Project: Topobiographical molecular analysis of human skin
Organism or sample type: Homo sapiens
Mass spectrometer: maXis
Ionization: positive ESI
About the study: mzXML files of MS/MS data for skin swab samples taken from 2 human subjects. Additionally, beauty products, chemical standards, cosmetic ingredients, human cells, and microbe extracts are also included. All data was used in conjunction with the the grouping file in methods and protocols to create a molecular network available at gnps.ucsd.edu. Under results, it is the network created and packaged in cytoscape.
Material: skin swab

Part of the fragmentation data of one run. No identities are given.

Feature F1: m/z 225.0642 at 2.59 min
119.0495 611 / 120.0513 383 / 147.0415 987 / 175.0374 4661 / 176.0408 410 / 183.0611 336 / 192.0386 866 / 207.0633 10000 / 208.0658 1008 / 209.1487 342

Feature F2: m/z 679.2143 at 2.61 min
106.0390 407 / 110.9968 426 / 163.0788 446 / 287.0617 407 / 297.1455 426 / 315.1536 640 / 315.2172 426 / 324.0284 407 / 325.1064 426 / 334.2283 426 / 337.1025 5835 / 338.1058 2712 / 339.1088 562 / 341.9746 426 / 362.2072 485 / 365.1341 10000 / 366.1384 2578 / 366.1948 426 / 379.2291 485 / 380.1007 426 / 421.1099 485 / 424.0812 562 / 452.6581 446 / 457.2125 698 / 476.1422 426 / 484.1639 485 / 486.1871 426 / 589.7914 446

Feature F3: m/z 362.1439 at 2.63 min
105.0320 4138 / 137.0553 516 / 141.0695 516 / 151.0329 407 / 152.0632 543 / 153.0685 570 / 155.0838 407 / 163.0733 10000 / 164.0770 1724 / 179.0824 421 / 183.0795 489 / 197.1301 393 / 207.0983 651 / 211.0722 2063 / 225.0872 502 / 242.9818 407 / 245.0969 679 / 249.0929 489 / 250.0299 638 / 253.0905 556 / 263.1056 434 / 285.1079 448 / 291.0989 977 / 309.1106 1873 / 310.1104 692 / 323.9890 516 / 327.1192 448 / 338.0254 475

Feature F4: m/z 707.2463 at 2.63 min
105.0443 387 / 153.0504 387 / 155.0665 387 / 181.0559 528 / 199.0580 387 / 204.1874 511 / 211.0735 387 / 212.0786 475 / 225.0878 440 / 226.0832 423 / 239.0926 387 / 249.0375 387 / 250.0960 405 / 253.1076 387 / 274.0906 405 / 307.1125 423 / 327.1253 634 / 343.1153 405 / 345.1305 2130 / 364.1690 423 / 365.1346 10000 / 366.1357 2747 / 367.1080 1057 / 367.1328 1074 / 368.2216 475 / 385.1308 598 / 395.1678 458 / 567.1791 458

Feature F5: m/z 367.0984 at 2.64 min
147.0499 317 / 236.1359 510 / 365.1345 10000

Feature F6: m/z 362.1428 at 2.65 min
105.0319 3301 / 122.0373 325 / 143.1059 313 / 148.0207 313 / 151.0718 590 / 153.0701 313 / 163.0736 10000 / 164.0765 1458 / 165.0754 434 / 175.0837 325 / 194.9171 385 / 201.1165 325 / 202.0692 590 / 211.0731 1494 / 223.0702 470 / 225.0921 410 / 263.1040 819 / 265.0831 313 / 273.0968 385 / 282.0911 313 / 291.1010 771 / 292.1047 325 / 309.1087 1903 / 313.1449 361 / 321.1144 385 / 323.9960 337 / 327.1170 410 / 345.1360 325

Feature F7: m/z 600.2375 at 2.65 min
98.9806 630 / 123.1137 488 / 129.0674 529 / 145.0628 488 / 161.0988 712 / 163.0737 752 / 173.0535 508 / 187.0698 772 / 188.0750 589 / 190.0926 569 / 192.0768 712 / 199.0720 935 / 204.0765 793 / 219.0981 1219 / 231.1007 854 / 249.1105 10000 / 250.1137 1992 / 251.1248 1138 / 267.1204 4290 / 275.0742 712 / 298.0517 630 / 303.0944 569 / 318.1890 549 / 365.1341 1443 / 366.1409 630 / 402.1646 630 / 417.6571 508 / 453.1529 549

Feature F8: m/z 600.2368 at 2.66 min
115.0519 395 / 159.0778 717 / 187.0737 687 / 188.0841 395 / 189.0948 482 / 203.0668 439 / 204.0784 497 / 217.0836 395 / 219.0919 512 / 221.0741 453 / 221.1125 775 / 249.1115 10000 / 250.1136 2764 / 252.1216 482 / 261.1100 687 / 267.1198 5747 / 268.1250 1666 / 337.0971 570 / 337.1714 409 / 343.1581 614 / 365.1325 2091 / 373.1594 512 / 401.1445 395 / 418.1448 395 / 483.1711 439 / 500.6898 409 / 506.1632 395 / 542.7738 409

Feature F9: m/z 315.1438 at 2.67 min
105.0323 2981 / 106.0373 561 / 107.0499 737 / 115.0511 385 / 124.0419 385 / 141.0726 385 / 149.0581 10000 / 150.0637 401 / 161.0979 449 / 165.0662 641 / 173.1241 449 / 177.0895 994 / 179.0865 401 / 183.0809 385 / 195.0842 433 / 203.1347 385 / 211.0744 1699 / 225.0874 1154 / 237.0893 625 / 241.0794 625 / 251.1048 401 / 259.1241 401 / 279.1364 4167 / 280.1395 513 / 281.0703 401 / 281.1514 545 / 297.1466 593 / 299.1511 417

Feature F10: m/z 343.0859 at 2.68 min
100.0834 343 / 105.0328 2871 / 108.0176 406 / 119.0491 406 / 119.0832 468 / 122.0373 421 / 125.0537 390 / 137.0583 1170 / 138.0283 374 / 158.0716 390 / 163.0737 10000 / 164.0793 702 / 175.0364 343 / 180.9458 343 / 181.0488 2418 / 181.0769 359 / 199.0575 1092 / 211.0740 702 / 211.1261 359 / 235.0579 546 / 250.1022 343 / 284.9769 374 / 293.1467 499 / 298.0808 406 / 307.1333 452 / 325.0892 873 / 341.1762 687 / 341.1995 421

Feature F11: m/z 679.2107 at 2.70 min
163.0753 545 / 164.0741 301 / 185.0689 330 / 186.1225 316 / 199.1057 316 / 199.1394 416 / 219.1068 344 / 271.0990 402 / 278.9976 359 / 285.1079 301 / 288.9849 301 / 299.0670 387 / 300.1458 316 / 311.1078 301 / 333.1952 359 / 336.1574 344 / 337.1027 7847 / 338.1041 1464 / 343.1484 301 / 365.1329 10000 / 366.1392 1808 / 367.1379 1019 / 377.1953 359 / 449.2762 373 / 527.0987 359 / 605.3677 330 / 621.3453 316 / 661.3278 330

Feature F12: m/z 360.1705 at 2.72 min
105.0328 2401 / 106.0334 600 / 137.0550 329 / 163.0737 10000 / 164.0782 1335 / 207.0583 358 / 211.0771 455 / 343.1078 300 / 343.1528 1239

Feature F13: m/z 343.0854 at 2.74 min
91.0522 489 / 105.0330 3752 / 106.0358 541 / 109.0241 436 / 123.0441 663 / 125.0589 384 / 128.0619 401 / 137.0597 384 / 140.0415 436 / 155.0682 628 / 163.0736 10000 / 164.0779 977 / 165.0816 524 / 166.0742 384 / 175.0403 646 / 181.0478 3787 / 182.0511 715 / 199.0578 1378 / 199.1281 401 / 211.0365 419 / 212.0804 419 / 217.0955 401 / 226.0323 436 / 255.0343 541 / 299.0432 558 / 325.0886 681 / 341.1342 524 / 341.1962 663

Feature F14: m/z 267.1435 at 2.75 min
99.0435 2245 / 119.0491 1475 / 121.0969 2436 / 128.0551 1603 / 147.0427 1475 / 147.1078 1924 / 152.9913 1731 / 166.1100 1603 / 167.0646 1668 / 172.0871 1795 / 175.0353 2052 / 175.9344 1475 / 179.1032 1539 / 187.0784 1539 / 194.0548 1731 / 203.1432 1603 / 205.0804 1731 / 207.0647 8275 / 207.1354 1603 / 208.0733 1795 / 215.1314 1924 / 233.1233 1668 / 248.1754 1603 / 249.1138 3271 / 249.1464 3976 / 250.1525 2245 / 265.1036 5195 / 265.1390 10000

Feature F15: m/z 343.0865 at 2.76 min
100.0755 303 / 105.0321 2583 / 106.0354 721 / 108.0196 346 / 109.0262 548 / 115.0527 346 / 119.0448 303 / 127.0291 346 / 132.0180 361 / 137.0562 577 / 137.0821 346 / 147.1174 375 / 149.0942 404 / 163.0733 10000 / 164.0771 765 / 164.9794 332 / 181.0478 3318 / 182.0501 823 / 199.0592 548 / 207.0619 620 / 241.0826 346 / 253.0886 390 / 263.0252 346 / 291.1824 332 / 324.1893 332 / 325.0875 823 / 326.0966 317 / 341.1577 548

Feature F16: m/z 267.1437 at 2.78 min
95.0836 1587 / 109.1072 2221 / 117.0295 1746 / 125.0916 1667 / 131.0779 1985 / 133.0824 1905 / 145.1036 3254 / 159.0781 1587 / 160.9870 1667 / 166.0589 2143 / 185.0473 1746 / 189.1263 1905 / 196.9794 2143 / 201.0405 1825 / 201.0913 1825 / 209.0928 1667 / 210.9962 2143 / 216.0511 2143 / 221.1481 1825 / 223.1275 1667 / 227.2057 1746 / 228.0846 2221 / 234.0654 2302 / 247.1336 1825 / 247.2243 3174 / 249.1084 1905 / 265.1399 10000 / 265.1727 1905

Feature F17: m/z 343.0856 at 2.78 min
96.0554 525 / 99.0460 525 / 99.9781 462 / 103.0508 525 / 105.0318 5713 / 106.0354 861 / 108.0218 588 / 109.0719 483 / 123.0079 504 / 138.0289 483 / 141.0490 567 / 145.0461 504 / 148.0473 504 / 151.0793 630 / 155.0674 525 / 163.0743 10000 / 163.1294 1198 / 164.0759 3110 / 181.0476 5356 / 182.0494 945 / 185.1148 504 / 199.0613 1512 / 203.1376 504 / 263.1015 546 / 272.0872 567 / 301.2008 483 / 325.0887 1155 / 329.0833 504

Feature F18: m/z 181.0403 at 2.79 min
97.9646 966 / 100.9905 966 / 101.0947 1208 / 107.0136 918 / 107.0683 8453 / 108.0176 1014 / 108.0734 1159 / 110.0364 870 / 113.9614 966 / 119.0903 1014 / 123.0068 1788 / 123.0409 966 / 125.0559 966 / 133.0984 1159 / 138.0312 1884 / 139.0327 1014 / 141.9595 966 / 147.0458 966 / 147.1174 1014 / 152.9987 1111 / 153.0533 3479 / 154.0528 918 / 160.0826 1305 / 163.1314 10000 / 163.1662 918 / 164.1367 1401 / 171.0646 1884 / 175.0048 1063

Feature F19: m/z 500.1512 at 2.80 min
98.0571 359 / 99.0496 346 / 123.0387 453 / 137.0568 333 / 137.0945 306 / 140.0436 586 / 140.9852 306 / 153.0521 839 / 157.0497 320 / 161.0576 359 / 163.0393 306 / 181.0484 10000 / 182.0524 1584 / 183.0567 559 / 185.1108 333 / 199.0566 2357 / 206.9896 306 / 325.0852 559 / 337.1004 2849 / 338.1061 719 / 343.1028 3435 / 344.1007 333 / 349.0886 346 / 357.1357 333 / 360.0837 333 / 435.0458 320 / 477.0549 346 / 497.1062 320

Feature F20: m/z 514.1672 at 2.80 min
98.9727 756 / 110.0396 863 / 122.0330 756 / 125.0582 1115 / 134.0359 792 / 137.0594 2627 / 140.0460 863 / 143.0161 863 / 153.0499 863 / 156.0236 863 / 181.0482 10000 / 182.0527 1295 / 183.0540 1763 / 199.0592 792 / 201.0166 863 / 220.1056 756 / 225.0291 792 / 243.1243 792 / 247.1304 792 / 277.1112 899 / 292.0707 1007 / 327.1133 792 / 343.0979 1259 / 344.0999 1043 / 361.0992 899 / 380.1316 792 / 497.1638 863 / 511.2618 935

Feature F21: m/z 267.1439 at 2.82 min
95.0875 1722 / 98.9727 1523 / 115.0507 2980 / 126.0428 1722 / 127.0582 1457 / 128.0574 1457 / 139.1111 1589 / 145.0605 1589 / 152.0608 1523 / 159.0774 2517 / 166.0947 1656 / 171.1212 1589 / 173.0554 4107 / 190.0652 1457 / 192.0631 1855 / 201.0739 1722 / 203.0735 1523 / 205.0822 4768 / 207.0954 1921 / 209.0858 1788 / 219.0944 1656 / 237.1108 1855 / 239.0711 1656 / 241.0332 1855 / 244.9754 1656 / 249.1079 10000 / 249.1507 1987 / 265.1396 3179

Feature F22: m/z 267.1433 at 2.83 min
91.0522 1537 / 115.0522 4194 / 116.0583 1607 / 127.0493 1607 / 127.0740 2937 / 128.0577 1677 / 141.0703 1747 / 145.0605 4054 / 145.1012 1817 / 147.1151 1747 / 148.0812 1677 / 161.0544 1887 / 173.0580 2167 / 179.0627 1607 / 182.1023 2097 / 190.0576 2657 / 191.1083 2517 / 193.0738 2097 / 202.0821 1747 / 202.1160 1607 / 205.0827 4682 / 225.0859 1887 / 231.1004 1607 / 243.0284 1887 / 248.9246 1607 / 249.1107 10000 / 250.1153 2307 / 265.1389 5102

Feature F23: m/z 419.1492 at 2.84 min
117.0669 2664 / 145.0625 2769 / 146.0697 1869 / 152.0633 1003 / 167.0686 3738 / 168.0700 1177 / 171.1392 1038 / 173.0560 1626 / 187.0731 1349 / 190.0612 3494 / 203.0699 1142 / 205.0833 10000 / 206.0875 1488 / 207.0975 900 / 217.0824 3149 / 219.0981 1488 / 235.0929 2561 / 247.0924 2318 / 265.1038 4810 / 269.0710 934 / 275.0599 1384 / 316.1144 1072 / 330.1099 2041 / 331.1132 1488 / 343.1130 969 / 351.1179 1903 / 383.1507 2491 / 401.1541 2007

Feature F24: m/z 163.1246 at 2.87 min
89.0599 1257 / 96.9361 440 / 97.0654 461 / 97.9921 419 / 100.9904 482 / 101.0976 1174 / 103.0487 419 / 105.0325 10000 / 106.0347 901 / 107.0688 4653 / 108.0733 608 / 118.0511 566 / 119.0519 1027 / 127.9989 398 / 128.0568 818 / 131.0491 378 / 132.0568 524 / 137.1030 503 / 139.9766 398 / 142.9989 419 / 143.0583 545 / 143.9968 461 / 145.0139 398 / 145.1035 629 / 145.1202 482 / 148.0617 419 / 160.0675 608 / 161.0614 524

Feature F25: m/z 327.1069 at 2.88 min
107.0684 1032 / 141.0663 917 / 153.0702 848 / 163.1325 2593 / 165.0684 1284 / 168.0554 941 / 178.0772 986 / 191.0819 1193 / 199.0708 1147 / 203.0834 848 / 205.0617 803 / 207.0774 986 / 211.0740 4749 / 212.0730 917 / 239.1017 917 / 241.0825 803 / 249.0870 963 / 253.1201 826 / 263.1030 1881 / 275.1060 848 / 281.1122 1628 / 285.2735 3762 / 286.2779 941 / 291.0993 10000 / 292.1039 1514 / 303.2924 1101 / 309.1102 5825 / 325.1916 917

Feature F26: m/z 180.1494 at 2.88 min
89.0609 875 / 91.0540 554 / 101.0936 991 / 105.0678 671 / 107.0686 3936 / 107.0959 729 / 108.0733 1195 / 108.9909 554 / 110.0353 641 / 119.0469 612 / 119.0881 554 / 121.1006 554 / 126.0405 699 / 133.0663 554 / 135.0089 583 / 137.0215 641 / 139.0490 612 / 139.9766 554 / 145.0151 729 / 146.0366 787 / 147.0427 2798 / 153.1422 641 / 154.0406 612 / 154.0763 787 / 159.9694 1021 / 161.0590 1487 / 163.1313 10000 / 164.1326 1487

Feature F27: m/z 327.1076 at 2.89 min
107.0688 1504 / 128.0572 1142 / 131.0472 1365 / 137.0554 2340 / 151.0779 1923 / 152.0599 1978 / 153.0679 1198 / 163.0730 1003 / 163.1310 2812 / 165.0692 1532 / 168.0565 1476 / 178.0748 1532 / 181.0626 1226 / 191.0825 1031 / 192.0912 1309 / 199.0717 1838 / 202.0764 2201 / 211.0738 5015 / 212.0790 1671 / 263.1035 4011 / 264.1076 1782 / 281.1181 2952 / 285.2752 3315 / 291.0994 10000 / 292.1060 2034 / 295.1300 1170 / 309.1110 2451 / 310.1123 1449

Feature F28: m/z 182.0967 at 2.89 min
107.0690 1172 / 163.1311 10000 / 164.1345 1188

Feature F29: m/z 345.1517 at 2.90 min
105.0311 1866 / 122.0335 438 / 131.0472 507 / 133.0606 323 / 136.0435 323 / 137.0561 1094 / 163.0735 7544 / 163.1312 461 / 164.0753 910 / 164.1377 334 / 177.0896 887 / 181.0501 576 / 182.1026 541 / 185.1131 10000 / 186.1143 806 / 215.0840 668 / 238.0943 323 / 291.0990 853 / 309.1079 587

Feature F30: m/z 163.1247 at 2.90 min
89.0561 635 / 91.0578 773 / 100.9929 663 / 101.0954 1326 / 102.9983 608 / 103.0542 1492 / 104.9464 608 / 105.0324 10000 / 106.0365 497 / 107.0682 6162 / 108.0733 1160 / 109.0722 718 / 109.1009 663 / 110.9759 580 / 120.0773 525 / 122.0527 635 / 123.1181 608 / 128.0596 1299 / 131.0480 1188 / 137.0917 690 / 139.9811 525 / 145.0158 690 / 145.1203 608 / 147.0113 580 / 151.0314 663 / 151.1403 663 / 161.0626 580

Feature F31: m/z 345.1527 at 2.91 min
103.0527 862 / 105.0319 3499 / 117.0665 767 / 121.0670 607 / 122.0339 1214 / 133.0653 911 / 137.0581 3481 / 143.0821 543 / 151.0744 623 / 163.0738 10000 / 164.0767 1182 / 164.1325 463 / 177.0885 1422 / 181.0466 639 / 185.1132 6309 / 186.1180 623 / 209.1087 479 / 210.0743 591 / 211.0758 591 / 229.0673 575 / 263.1053 591 / 264.1074 655 / 281.1169 575 / 291.0982 1054 / 295.1273 1054 / 309.1071 639 / 310.2105 479 / 327.1578 559

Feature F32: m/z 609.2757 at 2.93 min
133.1007 424 / 186.1306 407 / 196.9207 374 / 209.1576 492 / 243.0778 407 / 265.1013 407 / 267.1552 10000 / 268.1584 1545 / 285.1259 543 / 287.1424 374 / 297.0195 391 / 313.1379 424 / 317.0694 560 / 319.0266 407 / 324.1356 391 / 331.9929 374 / 357.1244 441 / 365.1302 2920 / 366.1421 509 / 380.2053 374 / 383.1105 374 / 409.1964 407 / 460.6665 374 / 536.3132 374 / 540.6222 391 / 543.2974 391 / 593.2679 475 / 607.1201 407

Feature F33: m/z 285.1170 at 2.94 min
83.0809 3817 / 99.0419 3817 / 103.0790 5091 / 105.0341 3817 / 109.0983 3817 / 113.9635 6729 / 115.0762 4181 / 116.9994 4181 / 117.0921 4181 / 123.0784 4545 / 167.1417 3817 / 192.1347 3999 / 201.0461 5637 / 209.0570 4181 / 235.0061 4545 / 240.0003 4181 / 240.0372 3999 / 243.2366 4363 / 245.0968 4545 / 248.2411 4181 / 261.0362 7998 / 263.0766 9818 / 267.0959 4545 / 268.0813 4545 / 269.1331 10000 / 279.0773 5273 / 283.1306 8908 / 283.1544 4545

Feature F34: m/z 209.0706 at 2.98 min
103.0537 1195 / 105.0335 2186 / 107.0488 1020 / 118.0383 1107 / 121.0634 3585 / 123.0776 1341 / 125.0937 1049 / 135.1164 1049 / 145.0282 2799 / 147.0432 1078 / 148.0480 1341 / 149.0574 6910 / 150.0606 962 / 159.0465 1253 / 163.0731 1137 / 167.0691 1107 / 175.1434 933 / 177.0530 10000 / 178.0571 933 / 181.0839 1632 / 183.0826 1078 / 189.0978 1078 / 189.1344 962 / 191.0669 4549 / 192.0753 1049 / 194.0545 1690 / 195.0780 904 / 207.1384 1924

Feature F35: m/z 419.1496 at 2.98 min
105.0279 1306 / 115.0524 2484 / 117.0689 1115 / 144.0564 1210 / 145.0626 3152 / 156.0516 1242 / 167.0670 2930 / 173.0613 1497 / 174.0626 1306 / 190.0605 4617 / 205.0836 10000 / 206.0857 1274 / 209.0522 1179 / 209.0847 1433 / 217.0846 4236 / 219.1026 1592 / 235.0943 5381 / 247.0969 2898 / 254.0509 1656 / 265.1013 2357 / 266.1083 1783 / 308.1013 1210 / 330.1067 4395 / 343.1147 1338 / 383.1418 3503 / 384.1519 1910 / 401.1594 2261 / 402.1586 1370

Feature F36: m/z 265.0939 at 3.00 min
115.0526 3564 / 116.0586 724 / 117.0681 975 / 117.0874 780 / 121.1009 752 / 126.0404 696 / 128.0609 1115 / 130.0357 1003 / 145.0617 1923 / 147.0420 1003 / 155.0604 836 / 160.9893 780 / 173.0574 8442 / 174.0614 2089 / 189.1222 1226 / 190.0607 3372 / 191.0726 780 / 201.0462 1170 / 203.0660 2423 / 205.0830 10000 / 206.0878 2173 / 209.1155 3425 / 210.1189 975 / 217.0823 3984 / 219.0926 1142 / 249.1112 919 / 249.1457 2006 / 263.1217 1393

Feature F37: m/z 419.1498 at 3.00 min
115.0544 735 / 117.0682 1057 / 144.0533 652 / 145.0638 2629 / 156.0550 1709 / 167.0682 3188 / 173.0575 2334 / 187.0743 717 / 190.0605 2454 / 202.0619 827 / 205.0842 10000 / 206.0879 726 / 208.0493 754 / 217.0837 4844 / 218.0873 956 / 223.0949 938 / 235.0940 2620 / 247.0956 1903 / 265.1036 3657 / 266.1071 845 / 269.0774 1250 / 330.1086 2454 / 331.1127 1103 / 351.1182 1130 / 371.1443 892 / 383.1448 2693 / 384.1506 671 / 401.1577 1691

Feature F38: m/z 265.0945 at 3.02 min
105.0706 997 / 115.0511 1062 / 128.0584 1395 / 144.0396 896 / 149.0940 864 / 156.0634 963 / 167.1047 1129 / 173.0573 10000 / 174.0577 1229 / 175.0742 963 / 189.1199 896 / 190.0609 4120 / 203.0635 1694 / 205.0835 7209 / 206.0893 963 / 207.0962 864 / 207.1361 1129 / 209.1167 2524 / 217.0396 1096 / 217.0829 2557 / 218.0866 2093 / 219.1183 997 / 231.1377 1362 / 232.9774 930 / 235.0927 1229 / 247.1289 1030 / 249.1449 1993 / 263.1201 2158

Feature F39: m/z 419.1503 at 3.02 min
116.0587 1274 / 117.0694 1232 / 129.0672 870 / 145.0635 3037 / 167.0716 2017 / 173.0575 3354 / 190.0598 2676 / 203.0702 1168 / 204.0763 955 / 205.0842 10000 / 206.0902 934 / 208.0481 1295 / 217.0862 1508 / 231.0999 892 / 235.0936 4014 / 247.0948 1465 / 265.1055 1359 / 266.1074 807 / 267.0542 870 / 307.0957 1146 / 313.1059 870 / 330.1047 828 / 331.1158 1146 / 351.1189 955 / 371.1488 1083 / 383.1476 1146 / 401.1581 1677 / 402.1640 807

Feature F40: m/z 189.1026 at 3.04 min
97.0987 1565 / 98.1050 557 / 107.0838 1910 / 108.0858 504 / 117.0682 663 / 117.9518 530 / 119.9728 822 / 123.1148 530 / 125.0950 10000 / 126.0988 1247 / 135.0774 875 / 140.0661 743 / 143.1065 1777 / 145.0964 504 / 148.0352 637 / 153.0938 955 / 154.0950 1194 / 158.1066 743 / 167.9704 1035 / 171.0994 6206 / 172.1028 716

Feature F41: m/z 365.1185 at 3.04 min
107.0445 8002 / 115.0506 6667 / 129.0538 6667 / 137.0612 6667 / 139.0702 7003 / 148.1199 6335 / 149.0238 9001 / 161.0273 8002 / 181.0501 6335 / 189.0415 7003 / 190.1145 6667 / 207.0553 8333 / 228.0874 10000 / 233.0808 7003 / 237.0526 6667 / 243.0978 5000 / 255.0883 7334 / 291.0535 7003 / 307.1821 7003 / 321.2036 6335 / 322.1092 6335 / 323.0376 8670 / 363.1458 7003 / 363.1760 10000

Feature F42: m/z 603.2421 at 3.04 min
107.0342 975 / 107.0486 906 / 123.0806 801 / 141.0513 836 / 167.0723 1150 / 170.1496 906 / 207.0782 871 / 209.0487 1567 / 227.0562 2649 / 233.1294 871 / 245.0673 3660 / 246.0714 871 / 261.1088 1359 / 263.0807 1881 / 281.0852 941 / 282.1145 1080 / 303.1118 871 / 307.1475 1394 / 360.2119 836 / 365.1332 5610 / 371.2377 906 / 415.1604 10000 / 416.1643 1498 / 417.1620 1324 / 509.2543 906 / 554.0737 836 / 568.5482 941 / 591.2745 975

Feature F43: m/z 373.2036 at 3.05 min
109.0998 1072 / 119.0830 699 / 133.1022 317 / 135.1152 2274 / 145.0485 398 / 149.0551 317 / 175.1458 1170 / 179.0733 374 / 191.1441 406 / 193.1570 3103 / 194.1613 479 / 211.1674 10000 / 212.1705 756

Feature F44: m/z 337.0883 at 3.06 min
109.0595 5503 / 121.0663 5000 / 133.0641 5753 / 150.0620 5753 / 161.0627 5249 / 180.1124 6002 / 182.0762 4751 / 199.0384 5753 / 199.1731 5249 / 205.0804 5249 / 215.0411 4751 / 217.0839 5249 / 235.0062 5249 / 239.2248 5503 / 245.0782 4751 / 248.0565 5249 / 257.2490 6002 / 258.0756 5000 / 263.1627 7253 / 268.0977 5000 / 275.1423 5753 / 276.0499 5000 / 278.1415 6002 / 284.1453 4751 / 313.0500 5000 / 330.1373 5000 / 335.1412 8001 / 335.1785 10000

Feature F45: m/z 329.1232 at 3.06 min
105.0319 3765 / 105.0586 922 / 109.9791 996 / 138.0639 886 / 149.0581 10000 / 152.0626 886 / 154.0765 1292 / 165.0668 2030 / 169.0585 959 / 193.1282 886 / 203.0809 886 / 204.0892 1476 / 207.0783 1255 / 207.1012 959 / 211.0727 7231 / 225.0898 1956 / 226.0892 922 / 229.2179 959 / 233.0961 922 / 241.0984 922 / 251.1064 1403 / 253.0832 3984 / 254.0885 1439 / 269.1157 1550 / 286.2843 1107 / 296.1089 996 / 311.1285 2656 / 327.1149 959

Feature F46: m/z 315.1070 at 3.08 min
98.9767 639 / 105.0318 3943 / 105.0728 595 / 106.0356 1123 / 107.0461 2952 / 120.9985 485 / 133.0630 1079 / 136.9867 463 / 149.0584 10000 / 150.0621 1234 / 164.0614 639 / 165.0484 485 / 177.0899 1190 / 181.0796 485 / 187.1111 529 / 190.0707 507 / 191.1024 749 / 209.0283 573 / 219.0950 595 / 234.9665 529 / 235.1371 463 / 237.0882 661 / 247.1586 463 / 252.1091 639 / 259.1114 463 / 285.0877 485 / 295.1824 463 / 297.1439 463

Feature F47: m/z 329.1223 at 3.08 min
105.0318 2283 / 111.0387 693 / 115.0570 723 / 128.0605 1185 / 149.0584 10000 / 154.0739 1011 / 155.0591 723 / 165.0647 1705 / 167.0390 723 / 179.0811 1011 / 181.0574 1329 / 183.0801 1473 / 205.0861 809 / 211.0742 3352 / 212.0759 1156 / 225.0861 867 / 227.0768 809 / 251.1075 1763 / 253.0843 2139 / 269.1188 1705 / 270.1177 1214 / 275.1060 1936 / 285.2744 1041 / 286.2813 1589 / 293.1140 1503 / 298.0724 896 / 311.1268 2023 / 327.1206 983

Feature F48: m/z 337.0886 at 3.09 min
97.0262 2129 / 111.1204 1944 / 121.0663 2129 / 137.1310 2222 / 166.0870 2037 / 172.1080 2037 / 213.0922 2315 / 213.1125 2222 / 226.2087 2407 / 228.0845 2037 / 235.1403 1851 / 237.1506 2037 / 239.2371 1944 / 244.0863 1851 / 247.0710 3426 / 249.1818 1851 / 257.2458 2129 / 261.1476 2037 / 265.1337 1944 / 265.2406 2129 / 271.1271 1944 / 272.1100 2129 / 282.1780 2222 / 301.1583 2222 / 313.0781 3056 / 314.1309 2222 / 319.1509 2222 / 335.1801 10000

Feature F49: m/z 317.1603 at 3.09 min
91.0560 637 / 99.0459 879 / 105.0315 4182 / 106.0356 1212 / 107.0483 4849 / 133.0624 1302 / 135.0760 637 / 145.0557 637 / 149.0577 10000 / 150.0628 1333 / 166.0793 757 / 173.0901 697 / 177.0883 2000 / 178.0611 667 / 187.1165 939 / 193.1171 606 / 195.0448 757 / 195.9789 637 / 211.0106 909 / 241.1475 697 / 253.2088 879 / 268.0911 728 / 279.1353 1121 / 280.1445 637 / 299.0824 728 / 299.1404 757 / 299.2681 667 / 301.1559 667

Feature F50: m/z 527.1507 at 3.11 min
125.0225 581 / 125.0582 581 / 153.0543 789 / 154.0641 498 / 181.0474 10000 / 182.0499 1909 / 183.0781 706 / 185.0776 2386 / 186.0817 643 / 193.1170 602 / 199.0583 2075 / 203.1091 560 / 211.0740 560 / 235.1341 498 / 265.1367 498 / 267.1583 498 / 319.0904 498 / 325.0914 2469 / 326.0891 540 / 343.1025 1453 / 344.1032 975 / 345.1003 519 / 365.1369 2324 / 392.2350 623 / 406.1814 519 / 427.1160 498 / 481.2936 540 / 523.7761 851

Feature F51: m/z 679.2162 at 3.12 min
95.0486 401 / 131.0512 383 / 151.0327 488 / 163.0798 435 / 164.0801 453 / 167.0723 435 / 171.0688 418 / 181.0474 540 / 221.0563 401 / 259.1368 505 / 302.2193 523 / 307.1557 401 / 331.7103 401 / 335.1844 697 / 337.1027 7681 / 338.1078 1498 / 343.1060 627 / 351.1178 1097 / 365.1342 10000 / 366.0956 453 / 366.1357 2422 / 395.2135 418 / 437.2504 401 / 519.1317 401 / 551.5726 488 / 561.3180 401 / 584.6456 453 / 674.6358 470
